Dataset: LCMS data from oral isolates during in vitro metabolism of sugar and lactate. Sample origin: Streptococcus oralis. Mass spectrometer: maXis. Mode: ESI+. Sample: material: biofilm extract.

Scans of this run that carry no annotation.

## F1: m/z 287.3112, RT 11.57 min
102.926 194
135.001 194
152.950 220
174.030 201
177.163 205
225.888 232
227.236 213
228.179 205
230.207 182
231.098 220
240.190 160
243.983 160
244.005 220
245.110 239
265.077 232
284.932 167
285.289 220
287.314 999

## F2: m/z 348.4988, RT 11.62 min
143.068 691
159.115 679
209.088 654
219.173 530
229.935 900
249.080 542
284.976 641
288.931 740
301.034 654
305.244 999
307.965 691
313.935 789
320.222 641
320.293 481
322.251 382
327.099 863
345.122 419
346.155 456

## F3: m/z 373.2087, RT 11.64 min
200.981 118
207.982 100
268.934 93
300.123 95
304.247 86
305.863 98
309.924 95
312.294 126
331.205 80
332.223 78
332.953 98
339.001 128
348.005 86
348.997 109
355.271 95
358.203 93
371.350 89
373.211 999

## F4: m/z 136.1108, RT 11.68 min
92.054 58
93.073 54
106.061 39
120.082 158
121.088 352
122.093 47
132.087 44
136.113 999

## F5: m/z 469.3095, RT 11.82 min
98.983 43
208.942 54
217.115 43
244.929 41
262.911 36
281.182 39
282.178 42
332.957 48
345.796 52
368.178 50
370.890 40
402.230 50
405.205 37
407.781 38
421.331 41
423.249 59
443.181 38
469.311 999

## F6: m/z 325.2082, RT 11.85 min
103.076 82
142.125 100
149.135 63
189.043 60
215.143 89
240.872 66
249.259 65
258.070 123
267.110 66
267.269 84
277.095 73
285.181 92
286.309 73
287.316 70
323.152 63
323.188 78
323.256 73
325.210 999

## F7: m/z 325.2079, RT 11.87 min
135.119 69
137.093 65
137.130 68
140.037 71
163.033 72
165.067 89
165.131 68
190.158 72
238.933 71
244.092 88
249.256 94
257.112 63
285.277 95
286.310 112
310.145 85
320.190 83
323.213 77
325.211 999

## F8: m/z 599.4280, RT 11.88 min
134.997 101
242.928 134
319.196 456
320.198 175
325.224 96
336.799 101
337.205 999
338.216 156
338.349 125
345.086 101
357.973 96
497.374 96
539.292 96
577.372 134
579.515 92
595.916 131
597.510 94
599.428 127

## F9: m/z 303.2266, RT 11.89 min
145.060 439
147.076 250
152.928 517
154.087 344
198.049 301
206.092 431
209.154 474
236.919 431
250.183 258
262.850 388
264.100 413
282.947 327
290.106 560
303.229 999

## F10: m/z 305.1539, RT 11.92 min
109.106 100
161.125 112
191.996 114
220.938 46
246.892 59
249.108 61
255.949 93
266.898 80
272.129 100
279.826 88
282.914 93
287.228 44
288.231 71
293.246 68
295.876 46
303.182 80
303.230 68
305.157 999

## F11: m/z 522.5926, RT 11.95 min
141.165 123
264.142 112
365.152 171
366.873 128
367.952 128
380.072 119
404.156 166
452.734 114
453.772 150
484.748 116
484.792 114
504.161 109
505.302 119
505.856 121
517.226 154
519.338 112
520.536 112
522.595 999

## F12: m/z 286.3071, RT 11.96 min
111.115 57
135.077 185
135.119 72
171.125 60
174.188 58
179.065 65
179.179 69
179.891 77
217.101 47
225.897 52
235.919 47
245.914 52
259.152 36
268.291 97
269.000 42
284.291 55
284.322 52
286.309 999
